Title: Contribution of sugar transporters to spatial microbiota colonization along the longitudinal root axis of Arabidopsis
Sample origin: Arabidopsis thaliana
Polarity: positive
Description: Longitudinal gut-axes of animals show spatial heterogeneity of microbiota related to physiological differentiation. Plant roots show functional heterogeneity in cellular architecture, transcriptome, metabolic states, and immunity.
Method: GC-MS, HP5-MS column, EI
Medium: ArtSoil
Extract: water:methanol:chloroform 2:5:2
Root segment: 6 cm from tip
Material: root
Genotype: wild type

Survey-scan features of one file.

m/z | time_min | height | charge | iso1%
344.143 | 19.84 | 4.2e3 | - | -
395.170 | 19.84 | 4.1e3 | - | -
383.160 | 19.84 | 4.0e3 | - | -
329.121 | 19.84 | 3.9e3 | - | -
427.130 | 19.84 | 3.8e3 | - | -
382.969 | 19.84 | 3.8e3 | - | -
165.074 | 19.84 | 3.8e3 | - | -
160.058 | 19.84 | 3.6e3 | - | -
392.162 | 19.84 | 3.6e3 | - | -
406.162 | 19.84 | 3.5e3 | - | -
82.071 | 19.84 | 3.4e3 | - | -
377.324 | 19.84 | 3.3e3 | - | -
162.073 | 19.84 | 3.2e3 | - | -
635.248 | 19.84 | 3.1e3 | - | -
507.191 | 19.84 | 3.1e3 | - | -
73.393 | 19.84 | 3.1e3 | - | -
680.306 | 19.84 | 3.0e3 | - | -
208.028 | 19.84 | 2.4e4 | - | -
324.981 | 19.84 | 1.9e4 | - | -
370.112 | 19.84 | 1.5e4 | - | -
460.941 | 19.84 | 1.2e4 | 1 | 48
371.112 | 19.84 | 1.1e4 | - | -
297.094 | 19.84 | 1.1e4 | - | -
339.031 | 19.84 | 1.1e4 | - | -
474.990 | 19.84 | 9.7e3 | - | -
534.958 | 19.84 | 8.3e3 | 1 | 50
458.961 | 19.84 | 8.0e3 | - | -
225.045 | 19.84 | 7.9e3 | - | -
284.040 | 19.84 | 7.6e3 | - | -
78.035 | 19.84 | 7.2e3 | - | -
413.044 | 19.84 | 6.5e3 | - | -
651.124 | 19.84 | 6.4e3 | - | -
325.979 | 19.84 | 6.3e3 | - | -
579.106 | 19.84 | 6.0e3 | - | -
248.983 | 19.84 | 5.3e3 | - | -
532.975 | 19.84 | 4.6e3 | - | -
384.957 | 19.84 | 4.5e3 | - | -
417.145 | 19.84 | 4.2e3 | - | -
487.062 | 19.84 | 4.1e3 | - | -
407.169 | 19.84 | 4.0e3 | - | -
459.958 | 19.84 | 3.9e3 | - | -
414.046 | 19.84 | 3.7e3 | - | -
66.040 | 19.84 | 2.7e3 | - | -
296.097 | 19.85 | 1.8e4 | - | -
265.019 | 19.85 | 1.4e4 | 1 | 31
577.108 | 19.85 | 1.3e4 | - | -
398.995 | 19.85 | 1.3e4 | 1 | 42
489.044 | 19.85 | 9.5e3 | 1 | 48
433.071 | 19.85 | 8.4e3 | 1 | 38
578.109 | 19.85 | 8.3e3 | - | -
399.993 | 19.85 | 6.3e3 | - | -
475.991 | 19.85 | 5.1e3 | - | -
652.125 | 19.85 | 4.9e3 | - | -
476.991 | 19.85 | 4.6e3 | - | -
340.031 | 19.85 | 4.3e3 | - | -
473.011 | 19.85 | 4.3e3 | - | -
653.123 | 19.85 | 4.2e3 | - | -
563.061 | 19.85 | 3.1e3 | - | -
197.058 | 19.87 | 1.7e4 | 1 | 17
284.117 | 19.89 | 2.0e4 | 1 | 28
212.079 | 19.90 | 3.6e3 | - | -
232.089 | 19.90 | 3.3e3 | - | -
239.229 | 19.99 | 2.9e3 | - | -
218.099 | 19.99 | 3.7e3 | - | -
117.033 | 20.04 | 4.5e3 | 1 | 15
218.098 | 20.05 | 3.2e3 | - | -
314.126 | 20.05 | 3.0e3 | - | -
411.388 | 20.09 | 3.4e3 | 1 | 34
218.096 | 20.09 | 2.8e3 | - | -
133.016 | 20.13 | 3.3e3 | - | -
327.016 | 20.18 | 2.8e3 | - | -
133.011 | 20.19 | 3.2e3 | - | -
133.016 | 20.22 | 3.4e3 | - | -
369.110 | 20.22 | 3.3e3 | - | -
221.078 | 20.23 | 9.1e3 | - | -
295.095 | 20.23 | 4.3e3 | - | -
327.022 | 20.23 | 2.7e3 | - | -
218.097 | 20.24 | 3.1e3 | - | -
356.153 | 20.33 | 4.1e3 | - | -
399.316 | 20.34 | 3.5e3 | 1 | 37
209.024 | 20.36 | 3.4e3 | - | -
327.015 | 20.39 | 3.3e3 | - | -
314.126 | 20.41 | 7.0e3 | 1 | 32
243.106 | 20.41 | 2.9e3 | - | -
242.089 | 20.41 | 8.8e3 | - | -
450.196 | 20.41 | 3.9e3 | 1 | 42
218.094 | 20.41 | 2.9e3 | - | -
70.075 | 20.46 | 2.8e3 | - | -
185.111 | 20.46 | 1.1e4 | 1 | 13
117.034 | 20.46 | 3.7e3 | - | -
133.041 | 20.46 | 3.0e3 | - | -
71.083 | 20.46 | 2.8e3 | - | -
169.063 | 20.46 | 2.0e4 | 1 | 16
243.115 | 20.46 | 1.3e4 | 1 | 24
331.147 | 20.46 | 1.0e4 | - | -
129.067 | 20.46 | 8.6e3 | - | -
129.034 | 20.46 | 7.2e3 | - | -
103.054 | 20.46 | 6.5e3 | 1 | 14
205.097 | 20.46 | 6.1e3 | - | -
133.011 | 20.46 | 5.0e3 | - | -
189.070 | 20.46 | 4.7e3 | 1 | 24
332.149 | 20.46 | 4.0e3 | - | -
155.079 | 20.46 | 2.8e3 | - | -
229.100 | 20.46 | 2.7e3 | - | -
204.093 | 20.47 | 1.7e4 | - | -
271.110 | 20.47 | 1.5e4 | 1 | 26
319.147 | 20.47 | 6.9e3 | 1 | 28
305.132 | 20.47 | 3.4e3 | - | -
221.079 | 20.47 | 2.9e3 | - | -
327.018 | 20.49 | 3.2e3 | - | -
327.023 | 20.53 | 3.0e3 | - | -
217.093 | 20.55 | 1.4e4 | 1 | 24
327.012 | 20.58 | 3.0e3 | - | -
117.033 | 20.60 | 1.6e4 | 1 | 11
129.033 | 20.60 | 7.6e3 | - | -
425.367 | 20.60 | 7.5e3 | 1 | 33
361.157 | 20.60 | 7.9e3 | 1 | 34
440.393 | 20.60 | 3.4e3 | 1 | 36
319.147 | 20.61 | 3.5e3 | 1 | 30
219.094 | 20.62 | 2.8e3 | - | -
225.039 | 20.62 | 3.8e3 | 1 | 24
299.059 | 20.62 | 3.5e3 | 1 | 28
248.982 | 20.62 | 3.4e3 | - | -
266.994 | 20.63 | 2.2e4 | 1 | 25
415.025 | 20.63 | 2.0e4 | 1 | 42
369.110 | 20.63 | 2.0e4 | 1 | 39
400.976 | 20.63 | 1.9e4 | - | -
326.965 | 20.63 | 1.7e4 | 1 | 26
217.092 | 20.63 | 1.2e4 | - | -
324.980 | 20.63 | 1.1e4 | 1 | 34
265.018 | 20.63 | 1.0e4 | 1 | 25
398.996 | 20.63 | 8.4e3 | 1 | 42
279.064 | 20.63 | 7.1e3 | - | -
401.975 | 20.63 | 6.9e3 | - | -
339.031 | 20.63 | 6.8e3 | 1 | 34
460.942 | 20.63 | 6.7e3 | 1 | 38
474.992 | 20.63 | 6.6e3 | 1 | 50
577.109 | 20.63 | 6.0e3 | 1 | 59
402.979 | 20.63 | 5.4e3 | 1 | 25
489.045 | 20.63 | 5.4e3 | 1 | 51
205.046 | 20.63 | 5.3e3 | - | -
534.959 | 20.63 | 5.0e3 | 1 | 47
413.045 | 20.63 | 4.3e3 | 1 | 39
191.012 | 20.63 | 4.2e3 | - | -
458.961 | 20.63 | 4.1e3 | 1 | 45
145.081 | 20.63 | 4.0e3 | - | -
205.089 | 20.63 | 3.9e3 | - | -
651.127 | 20.63 | 2.9e3 | - | -
487.062 | 20.63 | 2.9e3 | - | -
131.064 | 20.63 | 3.0e3 | - | -
133.011 | 20.64 | 4.2e3 | - | -
218.098 | 20.64 | 3.3e3 | - | -
217.088 | 20.65 | 1.0e4 | - | -
218.098 | 20.67 | 2.7e3 | - | -
327.021 | 20.71 | 3.6e3 | - | -
218.094 | 20.71 | 2.7e3 | - | -
217.091 | 20.72 | 1.1e4 | - | -
133.014 | 20.72 | 4.0e3 | - | -
327.014 | 20.72 | 3.8e3 | - | -
218.097 | 20.73 | 3.4e3 | - | -
218.095 | 20.80 | 3.0e3 | - | -
133.016 | 20.85 | 3.6e3 | - | -
133.010 | 20.86 | 4.0e3 | - | -
266.998 | 20.86 | 2.7e3 | - | -
218.099 | 20.88 | 4.1e3 | - | -
327.016 | 20.89 | 4.0e3 | - | -
361.157 | 20.89 | 1.9e4 | 1 | 33
312.111 | 20.89 | 7.9e3 | 1 | 26
169.064 | 20.89 | 5.6e3 | 1 | 15
243.113 | 20.89 | 4.3e3 | 1 | 25
271.109 | 20.89 | 4.2e3 | 1 | 30
225.047 | 20.89 | 3.3e3 | - | -
217.092 | 20.90 | 1.7e4 | - | -
133.041 | 20.90 | 2.9e3 | - | -
169.063 | 20.96 | 5.7e3 | 1 | 19
271.109 | 20.96 | 4.8e3 | 1 | 27
332.152 | 20.96 | 2.7e3 | - | -
243.114 | 20.97 | 4.2e3 | 1 | 28
319.147 | 20.97 | 3.3e3 | 1 | 30
205.089 | 20.99 | 6.3e3 | - | -
277.123 | 20.99 | 4.7e3 | 1 | 31
450.195 | 20.99 | 3.5e3 | 1 | 48
221.077 | 21.00 | 7.7e3 | 1 | 26
295.094 | 21.00 | 3.9e3 | - | -
369.110 | 21.00 | 3.1e3 | 1 | 39
133.011 | 21.01 | 5.1e3 | - | -
133.014 | 21.06 | 5.0e3 | - | -
271.108 | 21.07 | 7.7e3 | 1 | 31
169.063 | 21.07 | 7.7e3 | 1 | 21
243.113 | 21.07 | 5.2e3 | 1 | 25
331.143 | 21.07 | 3.0e3 | - | -
332.153 | 21.07 | 3.9e3 | - | -
450.196 | 21.07 | 3.4e3 | 1 | 42
117.033 | 21.07 | 3.2e3 | - | -
266.999 | 21.08 | 3.0e3 | - | -
133.041 | 21.08 | 2.8e3 | - | -
133.011 | 21.10 | 4.6e3 | - | -
405.066 | 21.11 | 3.0e3 | - | -
133.015 | 21.13 | 4.6e3 | - | -
363.165 | 21.23 | 3.6e3 | 1 | 31
